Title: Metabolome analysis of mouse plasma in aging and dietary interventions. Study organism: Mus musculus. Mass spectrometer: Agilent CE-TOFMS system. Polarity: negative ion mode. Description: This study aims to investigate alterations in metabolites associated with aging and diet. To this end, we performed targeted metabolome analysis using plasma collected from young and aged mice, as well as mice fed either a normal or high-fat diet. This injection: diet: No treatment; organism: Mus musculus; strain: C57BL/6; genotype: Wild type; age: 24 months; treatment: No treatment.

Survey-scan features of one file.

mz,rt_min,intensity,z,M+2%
58.643,20.55,3.9e3,-,-
92.263,20.56,3.1e3,-,-
137.044,20.56,1.6e3,-,-
60.343,20.57,5.2e3,-,-
121.331,20.57,2.3e3,-,-
61.839,20.57,1.5e3,-,-
60.402,20.58,4.7e3,-,-
62.026,20.58,2.9e3,-,-
121.478,20.58,2.1e3,-,-
103.006,20.58,1.6e3,-,-
118.629,20.59,1.9e3,-,-
120.174,20.60,8.7e3,-,-
61.091,20.60,3.3e3,-,-
60.302,20.62,5.7e3,-,-
60.732,20.62,3.2e3,-,-
59.843,20.63,9.1e3,-,-
60.623,20.63,3.9e3,-,-
91.035,20.64,1.6e3,-,-
58.732,20.66,4.2e3,-,-
92.214,20.66,3.2e3,-,-
92.270,20.66,3.0e3,-,-
682.022,20.66,2.1e3,-,-
61.432,20.66,1.9e3,-,-
58.648,20.67,4.2e3,-,-
60.882,20.67,2.7e3,-,-
59.739,20.68,1.2e4,-,-
118.237,20.68,2.3e3,-,-
61.939,20.69,1.4e3,-,-
60.320,20.71,5.4e3,-,-
58.670,20.71,4.3e3,-,-
58.897,20.71,4.2e3,-,-
194.984,20.72,1.5e3,-,-
120.831,20.74,3.0e3,-,-
118.148,20.74,2.4e3,-,-
118.111,20.74,2.3e3,-,-
118.452,20.74,2.2e3,-,-
123.990,20.74,2.0e3,-,-
62.025,20.75,2.4e3,-,-
120.505,20.76,4.7e3,-,-
122.048,20.78,3.0e3,-,-
60.877,20.78,2.8e3,-,-
118.553,20.79,2.0e3,-,-
61.747,20.79,1.6e3,-,-
119.982,20.81,7.0e3,-,-
58.938,20.81,5.0e3,-,-
92.192,20.81,3.8e3,-,-
77.997,20.81,2.2e3,-,-
61.916,20.82,1.4e3,-,-
60.293,20.85,5.7e3,-,-
61.173,20.85,2.5e3,-,-
118.199,20.85,2.1e3,-,-
59.721,20.86,1.2e4,-,-
92.224,20.86,3.3e3,-,-
61.209,20.86,2.4e3,-,-
60.185,20.88,7.1e3,-,-
120.614,20.88,3.7e3,-,-
137.044,20.89,1.6e3,-,-
118.249,20.91,2.2e3,-,-
61.852,20.91,1.5e3,-,-
120.576,20.92,4.0e3,-,-
120.985,20.92,2.7e3,-,-
60.122,20.93,9.3e3,-,-
60.149,20.93,7.4e3,-,-
121.863,20.94,1.4e3,-,-
92.148,20.95,8.2e3,-,-
60.746,20.95,3.3e3,-,-
61.628,20.95,1.6e3,-,-
60.189,20.97,6.9e3,-,-
155.005,20.97,1.5e3,-,-
60.669,20.98,3.5e3,-,-
58.794,21.01,4.5e3,-,-
61.232,21.01,2.5e3,-,-
106.022,21.01,1.9e3,-,-
122.043,21.03,3.1e3,-,-
61.282,21.03,2.4e3,-,-
58.821,21.04,4.3e3,-,-
118.212,21.05,2.2e3,-,-
60.089,21.06,1.0e4,-,-
60.664,21.06,3.3e3,-,-
61.228,21.06,2.4e3,-,-
92.214,21.07,3.3e3,-,-
61.830,21.07,1.6e3,-,-
58.942,21.09,4.7e3,-,-
61.482,21.09,1.8e3,-,-
92.449,21.11,1.8e3,-,-
61.811,21.11,1.4e3,-,-
59.761,21.12,1.1e4,-,-
60.954,21.12,2.6e3,-,-
112.989,21.14,1.6e3,-,-
199.166,21.15,3.4e3,-,-
120.928,21.15,2.7e3,-,-
61.688,21.15,1.6e3,-,-
89.024,21.15,1.5e3,-,-
58.938,21.16,4.9e3,-,-
61.091,21.16,3.3e3,-,-
60.805,21.16,3.0e3,-,-
144.992,21.16,1.6e3,-,-
62.029,21.17,2.4e3,-,-
194.989,21.17,1.5e3,-,-
120.212,21.19,6.8e3,-,-
